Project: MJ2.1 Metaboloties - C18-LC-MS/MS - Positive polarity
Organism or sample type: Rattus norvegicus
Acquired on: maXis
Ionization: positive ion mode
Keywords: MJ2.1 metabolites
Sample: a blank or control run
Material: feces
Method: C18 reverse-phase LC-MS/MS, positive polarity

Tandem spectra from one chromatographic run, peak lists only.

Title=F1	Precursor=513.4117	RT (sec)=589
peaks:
513.409,100%
424.803,3%
384.358,4%
369.812,4%
368.246,4%
363.788,3%
357.164,5%
318.790,4%
299.311,5%
290.836,4%
275.068,4%
251.108,4%
242.894,4%
231.779,4%
231.126,3%
209.122,5%
197.187,4%
190.898,4%
181.962,5%
180.039,4%
173.094,5%
164.119,4%
162.911,4%
153.022,4%
151.149,4%
149.069,3%
147.109,4%
107.965,4%
$$$$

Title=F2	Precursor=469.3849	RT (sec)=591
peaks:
469.384,100%
467.370,5%
433.398,5%
407.009,5%
361.796,4%
356.176,4%
338.064,5%
336.119,5%
332.092,6%
307.145,6%
304.097,5%
303.048,7%
301.137,5%
301.085,6%
300.099,8%
297.199,5%
284.806,9%
283.236,4%
281.105,4%
275.071,4%
267.120,5%
252.877,4%
193.083,4%
190.119,5%
184.987,4%
184.893,5%
181.952,7%
162.909,6%
$$$$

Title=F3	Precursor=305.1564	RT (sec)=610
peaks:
305.157,100%
303.141,17%
290.197,6%
286.202,6%
261.153,6%
249.121,7%
244.184,6%
244.135,8%
232.106,8%
232.070,7%
222.124,5%
217.109,5%
215.066,10%
211.110,5%
204.112,5%
196.100,6%
193.015,6%
186.100,7%
184.903,7%
175.127,6%
170.097,6%
162.899,5%
162.087,7%
154.964,5%
152.070,6%
133.065,6%
120.054,5%
107.969,5%
$$$$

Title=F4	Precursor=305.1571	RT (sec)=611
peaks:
305.156,100%
303.140,17%
302.107,6%
279.100,5%
263.058,6%
252.098,6%
248.149,8%
245.105,6%
244.996,7%
222.100,7%
205.147,5%
204.180,7%
199.992,6%
193.080,8%
192.098,8%
186.077,5%
184.891,15%
184.079,7%
182.083,6%
179.077,5%
177.109,13%
175.088,6%
167.074,7%
163.086,6%
138.905,5%
137.088,6%
124.076,8%
107.969,7%
$$$$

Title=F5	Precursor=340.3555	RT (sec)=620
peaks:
340.357,100%
338.335,11%
337.016,9%
310.167,8%
301.144,9%
293.135,11%
285.297,8%
281.149,9%
270.279,8%
268.103,11%
260.116,9%
259.952,11%
257.146,10%
256.261,11%
250.101,8%
244.113,9%
233.113,9%
178.073,10%
172.107,8%
172.076,8%
171.115,10%
165.091,10%
163.145,9%
137.069,8%
130.060,10%
105.073,15%
102.089,9%
88.077,16%
$$$$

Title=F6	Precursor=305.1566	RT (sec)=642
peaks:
305.157,100%
303.207,8%
303.173,16%
303.141,22%
302.135,10%
293.162,9%
262.085,11%
246.102,10%
225.120,8%
219.129,8%
208.108,9%
203.114,8%
193.888,11%
188.139,11%
185.092,9%
180.103,10%
170.097,9%
167.077,10%
163.089,10%
149.074,10%
148.075,10%
136.114,8%
122.065,12%
119.089,10%
106.048,9%
103.054,13%
100.957,9%
98.877,9%
$$$$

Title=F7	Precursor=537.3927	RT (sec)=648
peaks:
537.394,100%
535.319,14%
534.474,5%
534.364,6%
528.699,5%
412.753,6%
412.228,5%
371.224,5%
370.204,7%
363.174,7%
298.119,8%
285.049,6%
283.274,8%
282.279,17%
281.296,10%
281.249,4%
97.103,12%
$$$$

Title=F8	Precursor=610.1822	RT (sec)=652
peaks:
420.987,15%
418.996,14%
415.034,13%
401.988,11%
400.984,21%
373.076,17%
371.102,15%
357.069,27%
356.070,46%
355.068,100%
300.055,17%
299.062,40%
286.009,16%
285.011,65%
283.031,12%
281.055,19%
268.971,11%
268.005,13%
267.001,25%
240.101,16%
239.095,32%
225.043,13%
223.087,12%
221.084,38%
167.058,15%
149.047,33%
124.092,11%
73.048,11%
$$$$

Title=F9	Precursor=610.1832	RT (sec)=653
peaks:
418.997,13%
415.032,12%
401.984,12%
400.985,23%
357.073,18%
356.068,39%
355.070,100%
346.975,14%
344.983,20%
303.020,14%
300.063,19%
299.062,46%
287.010,26%
286.006,12%
285.013,56%
283.048,11%
281.051,21%
268.978,13%
268.000,17%
239.095,35%
225.047,14%
223.079,14%
221.083,47%
167.055,22%
150.043,13%
149.046,16%
147.064,12%
107.967,12%
$$$$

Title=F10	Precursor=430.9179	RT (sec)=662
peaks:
428.252,5%
389.144,6%
375.257,6%
338.100,7%
328.201,6%
322.089,5%
314.188,5%
309.094,6%
303.026,6%
292.168,6%
268.063,11%
259.234,5%
253.150,7%
251.120,8%
249.167,5%
232.063,6%
228.076,7%
227.060,6%
226.953,44%
226.063,6%
216.926,5%
203.025,6%
184.887,9%
180.084,6%
170.032,6%
161.016,9%
158.966,100%
90.977,54%
$$$$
